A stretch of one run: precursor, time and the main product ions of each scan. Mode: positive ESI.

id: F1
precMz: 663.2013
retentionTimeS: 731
mz_values: [109.8561, 158.0954, 299.1949, 304.9477, 329.2477, 333.2001, 334.2096, 344.7289, 358.7206, 373.2383, 381.2560, 403.2629, 408.7551, 429.1690, 452.2873, 453.3068, 462.3029, 473.3015, 479.3279, 481.8120, 496.8295, 518.3526, 519.8436, 541.8787, 556.3757, 562.8608, 570.3802, 583.4153, 613.9059, 616.3663, 623.7720, 659.6854, 663.2038]
intensity_values: [14.6, 16.4, 20.3, 15.1, 15.1, 17.2, 18.1, 15.7, 15.9, 14.8, 26.4, 14.0, 15.1, 20.3, 16.4, 15.7, 15.5, 14.0, 14.0, 17.0, 14.6, 22.9, 14.0, 14.4, 14.6, 24.0, 14.0, 14.2, 14.2, 14.2, 18.6, 14.8, 100.0]

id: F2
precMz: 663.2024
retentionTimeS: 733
mz_values: [151.0738, 205.1322, 294.1752, 353.2445, 408.2651, 411.9366, 417.2674, 437.7899, 451.9705, 464.9871, 467.3256, 474.0286, 489.3206, 490.3633, 491.3235, 493.6750, 498.6655, 511.3363, 527.3358, 545.8567, 546.6373, 548.3584, 561.0609, 561.9653, 577.3715, 584.3957, 596.5010, 612.4073, 634.9486, 637.4146, 644.7342, 648.4294, 649.9440, 661.2133, 663.2043]
intensity_values: [13.0, 13.4, 13.8, 13.2, 12.0, 14.3, 18.5, 12.1, 17.4, 13.0, 13.4, 15.8, 12.3, 14.5, 16.8, 14.7, 12.3, 17.0, 13.0, 14.9, 14.3, 12.9, 15.8, 13.6, 12.7, 12.1, 14.7, 15.0, 17.9, 12.9, 13.2, 14.0, 14.3, 12.0, 100.0]

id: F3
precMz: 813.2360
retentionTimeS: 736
mz_values: [115.0783, 150.1054, 157.1048, 277.0860, 313.7064, 318.9001, 365.2264, 409.7708, 424.2820, 437.2913, 438.2854, 467.3138, 467.8082, 482.3233, 496.8209, 505.3427, 511.3354, 525.3638, 576.3884, 598.9171, 650.2588, 656.4429, 663.4496, 680.4680, 721.7402, 764.2036, 764.5413, 764.8798, 765.0162, 765.1912, 765.5478, 765.8734, 766.2264, 774.2430, 776.0141, 813.2331]
intensity_values: [7.3, 7.5, 14.2, 7.6, 7.4, 7.4, 6.5, 7.4, 9.8, 6.8, 7.0, 6.7, 8.0, 10.0, 7.6, 8.5, 10.2, 12.7, 6.9, 7.0, 7.8, 9.4, 7.0, 6.6, 7.4, 26.8, 42.5, 22.4, 7.9, 9.4, 11.0, 7.5, 7.7, 7.1, 6.6, 100.0]

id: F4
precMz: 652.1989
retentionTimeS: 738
mz_values: [157.1022, 175.0418, 177.1126, 248.0660, 255.1641, 290.1804, 325.0926, 342.2274, 353.2221, 371.2689, 373.7398, 389.2567, 410.2691, 454.3066, 454.8193, 465.7848, 467.3092, 496.3376, 497.3302, 525.1833, 525.3542, 539.3367, 548.3910, 555.3745, 569.8915, 585.9056, 622.3729, 638.7363, 648.2321, 649.1840, 649.4968, 652.1948]
intensity_values: [24.1, 19.7, 18.3, 20.6, 18.8, 18.0, 17.7, 18.6, 19.7, 27.0, 19.7, 22.9, 33.9, 19.7, 21.7, 23.2, 31.3, 18.3, 18.3, 19.1, 18.0, 19.7, 19.1, 24.1, 18.6, 20.0, 24.6, 17.7, 24.1, 22.0, 18.6, 100.0]

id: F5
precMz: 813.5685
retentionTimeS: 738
mz_values: [47.9845, 48.9033, 179.1210, 186.1272, 209.1349, 233.1865, 371.2420, 380.2476, 381.2755, 390.2604, 402.2590, 431.2727, 431.7753, 448.3151, 453.2943, 482.3318, 482.8295, 511.3304, 511.8420, 549.3784, 554.8858, 583.9117, 627.9200, 686.4625, 737.5090, 764.1990, 764.5286, 764.7902, 764.8676, 765.2012, 765.5387, 769.8730, 809.1670, 810.6040, 812.0649, 813.5655]
intensity_values: [25.5, 24.1, 29.5, 24.8, 24.5, 23.4, 21.9, 23.0, 23.0, 23.0, 21.6, 26.3, 21.6, 21.9, 41.4, 28.4, 27.7, 28.1, 24.1, 34.5, 23.4, 23.4, 28.4, 23.0, 29.5, 73.8, 57.2, 21.2, 96.0, 48.9, 36.3, 25.5, 26.3, 22.7, 21.2, 100.0]

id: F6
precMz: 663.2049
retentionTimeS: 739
mz_values: [100.9230, 157.1095, 217.0774, 255.0591, 273.6942, 347.8806, 352.2126, 353.2106, 374.2439, 388.7451, 389.2527, 402.2551, 409.2679, 419.9436, 426.2983, 429.2917, 438.2881, 450.9576, 460.2746, 467.3140, 489.8216, 490.3259, 493.3271, 497.3398, 504.8239, 538.3256, 547.3575, 548.3582, 577.8536, 583.4011, 584.4150, 613.9106, 641.8294, 648.8441, 661.4551, 663.1996]
intensity_values: [10.6, 8.7, 9.3, 9.3, 8.7, 8.8, 9.5, 8.8, 8.6, 9.0, 9.3, 13.5, 10.1, 9.6, 9.9, 8.8, 14.9, 10.2, 9.9, 8.7, 11.6, 11.0, 10.1, 10.6, 9.0, 9.7, 9.3, 13.5, 8.7, 12.6, 9.2, 14.9, 10.9, 11.7, 19.9, 100.0]

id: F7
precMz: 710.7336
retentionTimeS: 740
mz_values: [133.0887, 151.0846, 157.1288, 282.0815, 343.2207, 372.2229, 373.2351, 378.2612, 381.2480, 381.7567, 426.2901, 431.2917, 432.2831, 438.2987, 474.9549, 475.8088, 481.7812, 497.3375, 503.6674, 504.8236, 509.3001, 534.3340, 541.3649, 547.3714, 562.0544, 570.3903, 590.9009, 599.8846, 614.3964, 641.9242, 674.2095, 677.2271, 700.4813, 706.8094, 707.9727, 710.7288]
intensity_values: [12.5, 12.2, 18.6, 12.7, 16.1, 12.5, 15.1, 13.8, 12.7, 12.9, 13.1, 14.6, 22.0, 21.2, 14.4, 12.5, 13.8, 12.2, 12.0, 14.2, 12.0, 12.5, 12.5, 14.0, 12.2, 12.5, 14.4, 13.3, 16.6, 13.3, 13.3, 12.2, 12.4, 12.5, 19.0, 100.0]

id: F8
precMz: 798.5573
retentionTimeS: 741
mz_values: [118.0960, 158.9664, 186.1325, 208.1584, 344.2178, 344.2565, 364.7359, 373.2433, 380.2558, 380.7514, 381.2538, 421.2279, 433.2852, 434.3007, 438.3055, 459.8185, 460.7995, 467.3223, 496.8556, 518.3442, 525.3467, 538.3672, 546.3627, 547.3860, 583.3870, 583.4296, 605.9033, 669.4583, 679.4781, 711.0387, 737.4291, 737.5054, 738.4012, 782.5558, 786.0355, 798.5562]
intensity_values: [5.8, 5.5, 5.1, 5.6, 5.0, 6.5, 5.0, 6.0, 5.0, 8.4, 6.3, 4.9, 10.7, 5.2, 5.3, 5.1, 4.8, 8.1, 8.1, 7.2, 5.5, 5.1, 4.9, 4.9, 5.0, 7.1, 6.8, 5.3, 5.3, 5.0, 5.1, 7.7, 5.0, 7.1, 5.9, 100.0]

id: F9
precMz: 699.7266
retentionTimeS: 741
mz_values: [97.0661, 99.0806, 177.1574, 273.1847, 337.2146, 359.2252, 362.2344, 376.3883, 388.2435, 403.2552, 425.1662, 435.9530, 438.1807, 471.8234, 487.6769, 504.3280, 507.3191, 508.9862, 513.3414, 519.8706, 533.3694, 549.3733, 552.7053, 584.8903, 627.4514, 628.4308, 663.1949, 664.4583, 677.4444, 685.2124, 698.0055, 699.7276]
intensity_values: [16.3, 19.1, 19.9, 15.8, 17.1, 16.1, 16.6, 17.6, 17.6, 19.4, 18.1, 17.6, 16.3, 19.4, 16.1, 16.3, 18.6, 18.6, 17.1, 16.3, 17.9, 18.1, 17.4, 18.1, 16.6, 21.4, 20.7, 17.6, 18.6, 16.8, 15.8, 100.0]

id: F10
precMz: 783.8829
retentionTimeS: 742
mz_values: [115.0786, 117.0925, 186.1271, 216.1792, 228.8192, 284.6886, 390.2556, 409.2873, 409.7765, 438.2914, 438.7854, 443.0379, 467.3647, 467.8015, 470.8049, 496.3333, 516.3592, 554.3842, 554.8713, 554.9322, 555.3678, 612.4536, 621.4218, 632.9410, 640.4704, 646.3956, 648.4594, 737.4998, 746.9991, 753.7845, 764.1974, 764.5359, 764.8607, 778.2684, 780.0497, 783.8825]
intensity_values: [10.2, 17.9, 8.2, 11.1, 11.3, 8.2, 10.7, 9.1, 13.5, 20.1, 14.4, 9.6, 8.8, 10.2, 11.1, 26.4, 10.2, 9.7, 9.9, 8.4, 9.5, 12.5, 8.2, 9.5, 8.5, 9.1, 8.8, 14.0, 8.2, 9.6, 14.7, 23.8, 9.6, 9.3, 10.8, 100.0]

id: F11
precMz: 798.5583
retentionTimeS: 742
mz_values: [90.9792, 179.1209, 234.0390, 241.0677, 293.0304, 321.2077, 325.2213, 373.2400, 379.6892, 381.7800, 402.2665, 409.2794, 409.7865, 431.2827, 431.7854, 467.3090, 487.8349, 488.3254, 489.3421, 512.7469, 518.3439, 518.3825, 547.3621, 576.3902, 581.2131, 666.4576, 681.7146, 711.3143, 711.7226, 721.4666, 733.0079, 745.5218, 758.5020, 792.9617, 795.5499, 798.5545]
intensity_values: [8.0, 12.7, 7.3, 6.4, 6.8, 7.3, 6.4, 7.3, 6.5, 7.3, 6.9, 8.4, 6.8, 11.1, 7.1, 10.0, 7.6, 7.6, 6.8, 6.3, 6.7, 7.3, 10.0, 6.3, 7.6, 7.2, 6.4, 7.4, 9.6, 6.7, 6.9, 6.4, 6.9, 7.7, 9.8, 100.0]

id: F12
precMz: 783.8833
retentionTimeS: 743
mz_values: [244.1642, 267.1787, 273.1955, 284.1823, 287.8671, 297.2174, 314.2166, 351.2332, 379.2381, 389.2539, 409.7635, 413.9117, 439.3126, 447.2904, 467.3170, 467.8188, 468.3228, 496.3340, 496.8566, 525.3568, 525.8709, 556.3895, 583.3984, 669.4633, 679.4653, 700.4866, 744.0407, 753.7625, 763.8372, 764.5307, 765.1303, 765.2458, 769.0286, 773.9208, 778.7065, 783.8800]
intensity_values: [6.1, 6.9, 6.2, 5.9, 6.6, 7.4, 6.9, 5.9, 6.0, 12.4, 6.0, 6.1, 6.0, 6.7, 8.6, 10.2, 5.9, 13.8, 6.6, 7.0, 5.9, 5.8, 12.4, 5.9, 6.7, 6.5, 6.4, 8.1, 6.2, 14.3, 6.4, 6.0, 6.3, 7.2, 6.0, 100.0]

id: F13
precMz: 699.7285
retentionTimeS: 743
mz_values: [90.9767, 97.0681, 181.1273, 184.9816, 185.1195, 191.0410, 215.1690, 248.8209, 329.2500, 352.7288, 359.2302, 422.2689, 435.2891, 463.2949, 467.8064, 468.2976, 470.2959, 480.3031, 498.6695, 503.6629, 505.8290, 512.8235, 547.3807, 554.8806, 576.9364, 598.4057, 615.4434, 639.4041, 650.4327, 663.1976, 663.4510, 685.9775, 693.4647, 696.1473, 696.7244, 699.7232]
intensity_values: [16.5, 15.5, 13.6, 13.0, 13.0, 13.2, 17.7, 13.4, 19.3, 14.1, 16.5, 16.9, 14.3, 15.1, 14.5, 13.8, 15.7, 15.3, 15.9, 13.8, 13.8, 17.9, 14.1, 13.8, 13.2, 18.3, 13.8, 14.5, 13.6, 14.0, 18.5, 17.1, 18.3, 16.1, 13.6, 100.0]

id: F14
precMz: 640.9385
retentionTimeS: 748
mz_values: [90.9813, 175.1457, 182.1296, 190.9012, 233.1743, 255.0627, 275.0876, 303.2009, 337.2114, 342.2166, 343.2383, 351.2226, 373.2291, 380.2672, 437.7944, 447.3087, 460.3266, 475.8071, 476.3257, 476.8074, 504.8322, 505.3408, 518.3341, 525.8763, 533.3932, 554.3784, 555.8981, 576.0447, 591.9126, 594.0665, 612.9367, 620.4406, 638.9177, 640.9462]
intensity_values: [56.4, 42.3, 38.0, 41.7, 48.5, 34.3, 36.2, 45.4, 41.1, 36.2, 35.0, 50.3, 54.6, 39.3, 43.5, 61.3, 41.7, 39.3, 41.7, 39.3, 40.5, 40.5, 45.4, 38.6, 38.6, 35.0, 35.0, 38.6, 47.8, 44.8, 54.6, 35.0, 47.8, 100.0]

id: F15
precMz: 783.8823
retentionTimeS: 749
mz_values: [117.0910, 157.1027, 175.1332, 273.1900, 331.2119, 351.2316, 380.2488, 389.2536, 409.2719, 409.7678, 438.2914, 439.2997, 447.2931, 467.3186, 468.3064, 496.3369, 496.8369, 506.3303, 524.3458, 525.3601, 525.8580, 554.3733, 563.3931, 582.3804, 583.4051, 583.9131, 612.9189, 613.4323, 679.4658, 737.5086, 747.0125, 753.7139, 764.5096, 783.8826]
intensity_values: [6.9, 3.5, 2.3, 2.3, 3.0, 3.9, 3.0, 2.4, 4.1, 3.6, 2.8, 2.2, 3.9, 8.4, 3.8, 3.3, 4.0, 2.4, 2.5, 4.3, 2.3, 4.1, 2.8, 2.5, 4.0, 2.4, 3.0, 3.2, 2.8, 5.3, 2.3, 2.3, 2.3, 100.0]

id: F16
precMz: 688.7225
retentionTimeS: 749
mz_values: [87.0853, 197.1172, 202.1224, 209.1234, 213.0021, 275.1368, 313.2013, 345.2016, 373.2364, 405.2539, 410.2759, 411.2671, 415.1424, 417.2229, 419.9521, 424.2679, 439.2927, 469.9601, 497.2015, 497.3345, 499.3271, 524.3771, 525.9078, 534.3435, 599.4128, 652.8613, 681.5698, 685.1712, 686.2175, 686.7020, 688.7180]
intensity_values: [13.5, 12.3, 13.5, 12.0, 11.3, 12.0, 12.7, 23.0, 13.5, 12.0, 11.8, 12.1, 10.6, 14.4, 10.7, 11.0, 10.6, 11.3, 11.5, 10.6, 12.4, 12.6, 10.7, 12.1, 10.9, 11.0, 12.4, 13.0, 12.9, 10.6, 100.0]

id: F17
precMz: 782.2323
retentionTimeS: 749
mz_values: [115.0773, 186.1260, 197.1172, 233.1751, 313.2054, 344.7031, 380.2512, 380.7639, 389.2542, 389.3021, 401.2698, 409.2704, 409.7717, 438.2934, 438.7931, 447.2985, 458.2976, 467.3146, 467.8250, 496.3429, 496.8450, 505.3452, 525.3530, 525.8635, 563.3751, 563.3813, 582.9029, 583.8930, 612.4199, 641.9377, 661.4630, 733.7039, 737.5153]
intensity_values: [28.7, 48.7, 31.0, 39.7, 41.3, 28.3, 43.7, 35.7, 39.0, 29.7, 29.3, 100.0, 31.7, 53.0, 38.0, 45.0, 31.7, 65.3, 34.3, 64.6, 47.7, 41.0, 64.6, 73.0, 41.0, 28.0, 31.7, 34.0, 32.0, 34.0, 33.0, 32.3, 43.0]

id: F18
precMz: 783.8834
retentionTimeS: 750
mz_values: [87.0445, 117.0917, 175.1358, 233.1786, 273.1898, 331.2122, 351.7256, 371.2428, 379.2405, 380.2526, 389.2625, 409.2742, 409.7666, 429.2784, 438.2985, 438.7954, 447.2948, 458.3112, 467.3103, 467.8134, 496.3350, 496.8339, 505.3440, 506.3416, 525.3569, 525.8704, 526.3550, 554.3823, 563.3916, 583.4033, 583.5311, 612.9218, 621.4231, 661.9568, 747.7391, 783.8843]
intensity_values: [3.1, 2.7, 2.5, 4.0, 3.0, 3.3, 3.2, 5.3, 2.8, 3.1, 5.1, 6.9, 3.0, 2.6, 7.6, 2.8, 2.5, 2.4, 4.5, 4.2, 4.7, 2.6, 3.3, 2.1, 2.6, 3.2, 2.8, 2.4, 2.4, 2.7, 2.1, 2.3, 2.7, 2.3, 2.2, 100.0]

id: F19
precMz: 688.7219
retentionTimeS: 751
mz_values: [194.1117, 243.1498, 274.1716, 289.1878, 314.1958, 337.2003, 343.2322, 351.7517, 389.2631, 410.2520, 425.2610, 432.2861, 446.2915, 482.3144, 483.3221, 497.3319, 503.3424, 516.3643, 533.8523, 541.3517, 547.3536, 548.3586, 580.0547, 591.4205, 595.3754, 599.3923, 648.4348, 652.5062, 653.4104, 688.7216]
intensity_values: [18.9, 18.9, 20.8, 25.4, 20.3, 22.7, 34.0, 22.2, 22.4, 33.2, 18.4, 18.6, 23.8, 18.4, 20.5, 20.8, 22.2, 20.0, 17.8, 26.5, 17.8, 17.8, 17.8, 18.1, 22.7, 18.9, 18.4, 19.2, 28.4, 100.0]

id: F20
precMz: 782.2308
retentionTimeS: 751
mz_values: [157.1048, 187.1322, 215.1445, 244.7427, 342.2238, 351.2308, 371.2452, 380.2489, 389.2511, 409.2739, 409.7744, 429.2941, 438.2928, 438.7928, 439.2916, 447.3010, 467.3164, 467.8255, 496.3352, 496.8320, 505.3379, 506.3419, 524.0452, 525.3607, 525.8561, 554.3829, 554.8829, 563.3806, 583.8960, 621.4166, 641.4254, 641.9458, 679.4568, 680.4708, 710.7162, 737.5084]
intensity_values: [28.0, 27.0, 37.9, 28.9, 29.3, 41.2, 42.4, 58.5, 46.9, 90.7, 37.9, 33.1, 100.0, 61.4, 58.8, 33.1, 83.6, 34.4, 61.1, 39.9, 39.6, 28.0, 28.3, 36.3, 37.9, 37.9, 38.9, 60.8, 32.2, 27.3, 32.8, 54.0, 56.9, 33.8, 28.9, 74.6]

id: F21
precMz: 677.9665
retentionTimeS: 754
mz_values: [101.1171, 143.8969, 313.1998, 343.2106, 409.2867, 411.9373, 417.2750, 428.1544, 429.3010, 431.2904, 435.2932, 438.8020, 444.2743, 454.2987, 484.0105, 495.8603, 522.6996, 548.3500, 568.9011, 576.3842, 583.3946, 583.8941, 584.3918, 598.8932, 611.6927, 634.9346, 637.5522, 641.9419, 652.2125, 677.9664]
intensity_values: [12.1, 13.0, 10.1, 12.7, 10.7, 12.4, 11.8, 10.7, 10.5, 9.8, 14.2, 12.4, 9.8, 14.4, 11.5, 9.8, 9.9, 14.7, 11.3, 10.7, 17.1, 9.9, 10.2, 9.9, 12.7, 10.5, 11.3, 13.6, 12.7, 100.0]

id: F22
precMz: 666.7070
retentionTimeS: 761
mz_values: [90.9756, 137.1037, 158.9658, 197.1175, 208.1388, 225.1447, 264.1949, 267.0461, 303.8557, 328.7053, 331.9620, 377.9179, 381.2333, 382.2393, 397.2584, 409.2664, 417.7800, 421.1227, 449.2744, 468.3245, 504.3424, 519.3324, 532.3334, 533.3659, 546.3684, 576.3999, 626.4172, 654.9160, 663.7316, 666.7062]
intensity_values: [15.8, 15.4, 20.3, 13.7, 13.3, 13.9, 15.6, 13.1, 15.0, 13.1, 14.8, 14.8, 19.9, 17.0, 13.3, 15.4, 13.1, 16.6, 13.1, 13.1, 13.5, 14.6, 15.6, 14.3, 13.9, 15.4, 15.2, 17.8, 15.0, 100.0]

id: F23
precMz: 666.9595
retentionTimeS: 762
mz_values: [221.0059, 244.1649, 313.1964, 371.2543, 378.2391, 380.2406, 380.7448, 382.9084, 391.2397, 395.2445, 409.2743, 411.2479, 439.7874, 460.8221, 467.3145, 489.3496, 525.3439, 554.3884, 555.3581, 583.4041, 612.4061, 614.4446, 622.0320, 632.5477, 642.4349, 666.9590]
intensity_values: [16.3, 13.2, 25.3, 14.9, 13.4, 17.0, 25.3, 15.1, 14.4, 14.0, 26.5, 14.0, 13.2, 14.7, 22.3, 15.5, 22.1, 13.8, 13.8, 22.9, 13.6, 15.3, 14.7, 21.2, 22.9, 100.0]

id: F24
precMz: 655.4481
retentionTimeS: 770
mz_values: [135.0793, 213.0173, 218.9863, 283.0986, 295.2340, 301.1799, 312.9997, 321.2054, 351.2346, 380.7450, 401.1436, 402.2593, 403.1529, 425.1678, 431.2768, 435.2866, 440.9582, 446.8051, 480.6536, 487.0775, 490.3267, 495.3917, 496.4011, 504.8255, 511.8535, 525.8547, 546.3740, 554.8921, 562.3771, 568.8994, 583.3981, 649.4460, 655.4557]
intensity_values: [26.8, 28.0, 25.9, 27.2, 28.0, 30.9, 24.3, 25.9, 28.4, 27.2, 27.6, 26.3, 30.9, 24.7, 28.8, 27.6, 33.7, 25.1, 26.8, 25.5, 26.8, 26.8, 25.5, 25.1, 24.3, 29.2, 30.9, 26.3, 37.4, 26.8, 28.4, 27.6, 100.0]

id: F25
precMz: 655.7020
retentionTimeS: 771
mz_values: [233.1102, 233.1709, 235.0202, 303.1496, 331.2174, 342.7323, 349.1697, 351.0370, 351.7265, 367.2511, 400.7614, 423.1697, 424.2664, 467.3122, 467.8185, 474.6534, 494.2286, 496.3373, 504.8299, 517.8890, 520.3386, 537.0229, 553.3664, 554.8828, 555.3885, 590.8885, 591.9377, 639.9545, 643.9084, 652.0425, 652.4366, 652.9496, 655.7086]
intensity_values: [23.8, 17.6, 18.1, 19.3, 17.0, 21.0, 17.0, 17.8, 18.1, 20.4, 17.0, 19.8, 18.4, 21.8, 18.1, 20.1, 17.0, 19.0, 19.3, 22.7, 17.0, 16.7, 17.0, 18.4, 18.1, 18.1, 18.1, 20.4, 21.5, 18.1, 19.8, 17.0, 100.0]

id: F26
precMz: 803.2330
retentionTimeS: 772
mz_values: [79.0572, 97.0273, 152.9911, 157.1251, 158.9745, 186.1275, 316.7707, 380.2370, 380.2680, 380.7527, 381.2572, 414.0831, 438.2878, 438.9566, 439.2982, 447.3058, 448.2938, 496.3407, 496.8484, 498.3296, 517.3553, 525.3590, 554.8732, 554.9107, 582.4189, 583.3986, 612.4094, 613.3958, 679.4662, 759.3427, 783.5445, 784.2390, 795.5600, 799.2750, 801.2177, 803.2325]
intensity_values: [9.7, 7.1, 7.3, 8.0, 8.2, 8.8, 9.0, 9.2, 7.1, 10.3, 7.5, 7.7, 22.5, 10.6, 7.2, 16.2, 7.1, 15.4, 7.7, 7.1, 7.3, 14.5, 8.4, 7.1, 7.6, 14.1, 12.3, 8.6, 7.3, 8.6, 8.0, 7.7, 13.2, 8.8, 7.2, 100.0]

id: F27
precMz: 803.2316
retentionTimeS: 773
mz_values: [175.1343, 186.1247, 215.0795, 215.1484, 236.1646, 313.2068, 342.7252, 371.2548, 380.2562, 380.7479, 400.2815, 408.2664, 409.2719, 409.7837, 409.8386, 421.2909, 423.2231, 438.1700, 438.3018, 438.7965, 482.3289, 496.3389, 525.3514, 525.8531, 526.3915, 554.3833, 554.4382, 563.3839, 621.4280, 641.4385, 670.9839, 698.4794, 714.4808, 761.7774, 801.5500, 803.2325]
intensity_values: [7.0, 14.5, 7.0, 12.4, 7.2, 7.3, 8.3, 7.6, 10.1, 10.9, 7.2, 7.3, 11.5, 8.0, 6.7, 7.1, 6.8, 8.1, 13.0, 12.9, 8.3, 17.8, 15.7, 8.1, 8.4, 11.5, 7.6, 11.5, 9.5, 7.8, 8.0, 6.8, 7.7, 7.7, 7.1, 100.0]

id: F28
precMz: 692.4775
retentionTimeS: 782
mz_values: [99.0822, 133.0968, 149.1277, 151.1006, 165.1054, 215.1516, 233.1762, 321.2150, 330.2094, 374.7242, 379.2339, 380.2746, 382.9231, 387.2142, 391.9306, 415.9610, 429.2919, 439.7845, 447.3067, 455.1923, 460.2962, 460.8039, 467.3133, 482.3303, 508.6716, 511.3527, 516.8428, 518.8485, 546.0377, 611.4162, 612.4292, 612.9180, 618.0851, 635.4093, 692.4734]
intensity_values: [28.1, 28.5, 26.5, 27.7, 31.6, 27.3, 30.8, 31.2, 28.1, 27.3, 28.8, 28.5, 26.9, 27.3, 28.5, 30.8, 28.1, 28.5, 28.8, 53.8, 28.5, 32.4, 39.9, 39.1, 28.5, 32.0, 28.5, 41.9, 32.4, 27.3, 43.5, 44.3, 31.2, 30.0, 100.0]

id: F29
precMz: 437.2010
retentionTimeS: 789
mz_values: [109.0679, 115.9691, 162.9998, 173.0644, 174.9972, 185.0197, 207.0102, 219.0858, 229.0391, 233.0429, 233.0793, 233.9664, 237.0813, 241.0434, 243.0909, 255.1325, 256.0638, 262.9392, 285.2091, 299.1385, 302.0700, 303.1520, 306.1782, 306.3208, 310.1111, 325.2188, 327.1211, 327.2291, 347.2442, 364.3530, 367.2655, 371.2384, 403.2557, 435.1902, 435.3380, 437.1951]
intensity_values: [12.9, 12.6, 12.1, 15.5, 12.6, 17.9, 15.3, 12.4, 12.6, 13.4, 14.2, 12.1, 15.0, 13.7, 15.3, 19.7, 12.6, 14.7, 15.3, 17.6, 13.4, 14.0, 13.4, 12.4, 16.3, 20.3, 12.4, 29.7, 13.4, 12.6, 13.7, 15.8, 12.6, 17.1, 30.5, 100.0]

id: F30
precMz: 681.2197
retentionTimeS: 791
mz_values: [157.1269, 204.0974, 265.1425, 351.2205, 352.7109, 354.9846, 360.3232, 371.2439, 373.7518, 387.9311, 395.7581, 411.2556, 415.9292, 430.2240, 439.2767, 469.9866, 496.3427, 518.8573, 526.7113, 548.3731, 562.3867, 583.8967, 605.9080, 612.8928, 618.4125, 618.9366, 642.7780, 656.4534, 676.9677, 678.5847, 679.4291, 681.2142]
intensity_values: [22.0, 17.2, 15.5, 15.9, 14.0, 16.3, 13.4, 15.3, 15.3, 14.4, 13.6, 13.0, 14.6, 14.4, 21.8, 18.4, 16.1, 13.6, 16.9, 13.4, 14.6, 13.6, 13.4, 13.6, 13.8, 15.5, 13.6, 13.0, 13.4, 14.0, 21.6, 100.0]

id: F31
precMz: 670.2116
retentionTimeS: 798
mz_values: [87.0428, 151.0105, 165.0981, 172.1087, 179.1240, 301.2296, 315.0496, 363.2917, 396.9377, 410.2847, 438.2982, 438.7978, 447.2837, 467.8222, 467.9806, 475.3114, 496.3252, 496.8479, 504.8427, 507.9967, 532.0218, 533.8345, 549.2162, 571.3218, 576.4032, 579.4044, 633.3276, 641.5238, 642.4608, 648.8052, 655.9494, 666.8135, 667.1318, 667.4133, 668.4134, 670.2109]
intensity_values: [22.0, 19.8, 19.2, 19.5, 21.7, 20.9, 17.2, 18.9, 20.6, 18.4, 16.7, 18.6, 18.4, 30.8, 16.7, 17.2, 19.2, 28.8, 20.9, 17.8, 19.8, 16.9, 18.9, 18.1, 17.2, 16.4, 21.2, 19.5, 19.8, 20.9, 19.5, 16.7, 18.1, 36.2, 39.8, 100.0]

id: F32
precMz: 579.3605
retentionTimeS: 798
mz_values: [141.0754, 146.9173, 170.9682, 172.0435, 185.0361, 186.0760, 195.0076, 199.0932, 221.0206, 226.9604, 255.0628, 259.1046, 284.1026, 296.9989, 299.1234, 317.1278, 320.1050, 323.2140, 327.2312, 343.2304, 373.2909, 374.1748, 375.2446, 402.3744, 413.0275, 413.1729, 424.1472, 425.7454, 440.1648, 443.1562, 445.0693, 464.2209, 518.0332, 537.3035, 577.3937, 579.3588]
intensity_values: [14.0, 8.5, 10.1, 9.9, 9.4, 9.5, 9.5, 8.3, 9.2, 9.5, 18.5, 9.0, 8.8, 8.5, 9.2, 9.7, 10.4, 9.2, 13.3, 14.4, 10.2, 8.0, 9.0, 9.7, 8.8, 9.2, 11.6, 8.3, 9.4, 9.0, 14.2, 9.2, 8.5, 10.1, 10.4, 100.0]

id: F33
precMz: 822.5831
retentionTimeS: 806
mz_values: [117.0923, 147.9989, 224.1348, 234.1796, 342.2368, 351.7336, 380.2565, 409.2788, 429.2970, 437.7866, 438.2909, 438.7986, 447.2995, 466.3116, 466.8031, 467.3126, 468.3248, 497.3445, 525.3574, 525.8521, 526.3786, 528.0767, 553.3893, 554.8915, 612.4307, 621.4272, 638.0795, 641.9672, 690.9924, 702.8794, 718.2310, 729.0071, 748.7626, 795.5357, 795.5864, 822.5771]
intensity_values: [23.0, 12.8, 12.6, 10.2, 13.4, 11.5, 20.5, 9.6, 11.9, 11.7, 11.7, 11.9, 19.8, 11.7, 11.1, 11.5, 9.6, 10.2, 10.5, 11.3, 11.5, 9.8, 11.7, 12.1, 18.1, 19.8, 10.5, 9.6, 11.1, 9.8, 14.5, 11.1, 10.9, 24.7, 10.4, 100.0]

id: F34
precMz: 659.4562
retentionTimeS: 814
mz_values: [123.0794, 158.9811, 209.0164, 221.0066, 264.9957, 291.2425, 292.9923, 351.7281, 371.7428, 386.2514, 409.2687, 410.2626, 427.2460, 429.9541, 431.2783, 450.5079, 466.3369, 467.3044, 468.3009, 482.3083, 484.3143, 494.2433, 496.8278, 510.8524, 517.3477, 531.3576, 540.3650, 554.3737, 576.3909, 583.8940, 614.3231, 655.8088, 659.4540]
intensity_values: [19.3, 23.6, 46.9, 20.7, 25.1, 25.5, 21.1, 22.5, 20.7, 20.0, 24.4, 25.1, 21.1, 19.3, 25.1, 19.6, 20.7, 22.9, 21.8, 29.8, 19.6, 21.8, 22.5, 21.8, 22.2, 23.6, 21.8, 22.9, 20.0, 18.9, 21.8, 22.9, 100.0]

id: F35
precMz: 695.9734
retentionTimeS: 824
mz_values: [115.0710, 206.1432, 235.1554, 263.1666, 267.1911, 312.0938, 351.2242, 380.2455, 382.2445, 385.2003, 400.7741, 410.2676, 410.7531, 411.2407, 419.2641, 469.9835, 488.3290, 498.3211, 507.3123, 518.8307, 524.8458, 525.3672, 526.3414, 532.1143, 546.3927, 547.3876, 555.3605, 565.3889, 577.3796, 583.3912, 622.7515, 626.5275, 631.4684, 636.4739, 679.4364, 695.9819]
intensity_values: [31.6, 32.1, 28.4, 30.2, 29.3, 33.0, 41.8, 31.1, 34.0, 28.8, 39.1, 55.4, 29.3, 29.8, 37.7, 29.8, 29.3, 34.0, 31.1, 29.8, 32.6, 38.1, 59.1, 39.1, 35.4, 29.8, 32.6, 28.4, 31.1, 32.1, 30.7, 29.8, 29.3, 30.7, 40.5, 100.0]

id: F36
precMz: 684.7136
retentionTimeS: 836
mz_values: [175.0347, 204.0602, 206.1386, 275.1330, 284.8190, 284.9197, 349.1008, 417.2690, 421.2592, 439.8035, 459.9531, 467.8099, 478.3167, 483.3103, 487.8286, 540.3407, 547.8481, 554.9155, 562.8816, 583.8860, 593.0553, 622.4436, 647.4388, 648.1826, 649.9197, 673.6378, 677.3321, 681.6954, 684.7149]
intensity_values: [20.6, 17.4, 16.3, 21.7, 20.3, 19.3, 16.8, 17.6, 17.4, 19.5, 19.8, 18.5, 21.1, 17.4, 18.7, 17.4, 18.2, 17.4, 17.1, 28.6, 19.0, 17.9, 18.2, 17.9, 16.8, 19.3, 22.7, 19.0, 100.0]

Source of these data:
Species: Mus musculus
Instrument: maXis
Sample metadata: method: C18 reverse phase, positive ESI LC-MS/MS; time: day after treatment: d16; treatment: drinking water only (control); treatment stage: Post-treatment; material: feces
Repository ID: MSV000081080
